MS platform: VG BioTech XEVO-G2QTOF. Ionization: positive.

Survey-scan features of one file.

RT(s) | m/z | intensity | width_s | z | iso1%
676 | 144.983 | 9.6e2 | 8 | - | -
676 | 271.276 | 1.1e3 | 1 | 1 | 20
676 | 188.960 | 1.0e3 | 1 | - | -
678 | 599.411 | 1.6e3 | 3 | - | -
678 | 600.418 | 1.0e3 | 1 | - | -
679 | 361.245 | 8.5e2 | 1 | - | -
679 | 279.094 | 1.3e3 | 4 | 1 | 17
680 | 338.342 | 1.5e3 | 1 | 1 | 23
681 | 338.337 | 1.1e3 | 1 | 1 | 27
681 | 338.344 | 1.5e3 | 2 | - | -
684 | 599.404 | 1.4e3 | 3 | - | -
684 | 361.244 | 9.0e2 | 1 | - | -
684 | 361.238 | 9.7e2 | 5 | - | -
684 | 599.413 | 1.7e3 | 2 | 1 | 45
687 | 144.982 | 9.5e2 | 5 | - | -
688 | 188.959 | 1.1e3 | 1 | - | -
689 | 279.095 | 1.1e3 | 1 | - | -
689 | 639.280 | 1.0e3 | 3 | 1 | 49
689 | 647.251 | 1.9e3 | 3 | - | -
689 | 1214.576 | 3.6e3 | 2 | - | -
689 | 606.284 | 6.7e3 | 4 | - | -
689 | 1251.535 | 3.2e3 | 1 | 1 | 90
689 | 607.292 | 8.1e4 | 2 | 1 | 41
689 | 622.278 | 1.5e3 | 2 | 1 | 63
689 | 1215.568 | 1.1e3 | 1 | - | -
689 | 645.248 | 9.7e3 | 3 | - | -
689 | 655.276 | 1.8e3 | 2 | - | -
689 | 1213.574 | 4.6e3 | 2 | - | -
689 | 1215.585 | 1.6e3 | 1 | - | -
690 | 646.251 | 4.0e3 | 3 | - | -
691 | 279.094 | 1.3e3 | 2 | - | -
691 | 310.311 | 9.4e3 | 2 | - | -
691 | 293.285 | 9.3e2 | 2 | - | -
692 | 284.296 | 2.3e3 | 2 | 1 | 29
692 | 311.315 | 2.3e3 | 1 | - | -
693 | 319.299 | 1.0e3 | 1 | - | -
693 | 336.326 | 1.8e3 | 2 | 1 | 22
693 | 279.094 | 1.1e3 | 2 | 1 | 22
693 | 361.238 | 9.8e2 | 7 | - | -
694 | 319.301 | 1.6e3 | 1 | 1 | 18
